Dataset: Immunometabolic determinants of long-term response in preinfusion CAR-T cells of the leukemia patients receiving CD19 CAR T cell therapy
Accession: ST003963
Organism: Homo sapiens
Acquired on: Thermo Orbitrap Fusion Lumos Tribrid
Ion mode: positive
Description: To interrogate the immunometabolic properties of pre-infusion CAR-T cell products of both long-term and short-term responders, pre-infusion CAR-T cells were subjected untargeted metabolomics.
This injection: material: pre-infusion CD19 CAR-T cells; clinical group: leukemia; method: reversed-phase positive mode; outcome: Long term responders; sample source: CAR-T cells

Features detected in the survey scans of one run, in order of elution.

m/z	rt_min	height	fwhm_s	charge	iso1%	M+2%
194.1401	10.70	2.0e5	3	-	-	-
169.1447	10.70	1.8e5	4	-	-	-
187.0979	10.70	1.8e5	10	-	-	-
694.5207	10.71	1.7e5	5	2	70	-
950.6347	10.72	2.8e5	3	1	51	-
161.0821	10.73	1.0e6	8	1	9	-
175.0978	10.73	6.2e5	7	-	-	-
134.0712	10.73	4.6e5	8	-	-	-
173.0821	10.73	2.5e5	4	-	-	-
135.0791	10.73	2.4e5	11	-	-	-
126.1025	10.74	1.5e6	2	-	-	-
111.0916	10.74	1.5e6	2	-	-	-
151.0978	10.74	1.3e6	2	-	-	-
149.0822	10.74	1.2e6	3	1	6	-
153.1135	10.74	1.1e6	2	-	-	-
128.1181	10.74	8.6e5	2	-	-	-
167.1290	10.74	4.6e5	2	-	-	-
140.1181	10.74	4.3e5	2	-	-	-
192.1244	10.74	4.0e5	7	-	-	-
152.1182	10.74	3.8e5	2	-	-	-
179.1292	10.74	3.5e5	2	-	-	-
966.6296	10.74	3.5e5	3	1	64	-
129.0658	10.74	3.1e5	3	-	-	-
155.1291	10.74	3.0e5	5	-	-	-
125.1072	10.74	2.7e5	2	-	-	-
154.0975	10.74	2.6e5	8	-	-	-
164.1181	10.74	2.2e5	8	-	-	-
191.1292	10.74	1.9e5	7	-	-	-
1058.9162	10.77	2.0e5	3	-	-	-
867.7912	10.77	2.9e5	10	-	-	-
895.7341	10.77	2.4e5	6	-	-	-
178.2843	10.78	3.3e5	4	-	-	-
113.0708	10.79	1.3e6	7	-	-	-
190.1087	10.79	5.0e5	4	-	-	-
176.0931	10.79	3.6e5	4	-	-	-
140.1181	10.79	3.5e5	3	-	-	-
167.0927	10.79	3.1e5	13	-	-	-
115.0501	10.79	2.4e5	8	-	-	-
194.1401	10.79	2.2e5	2	-	-	-
115.1229	10.81	6.7e5	18	-	-	-
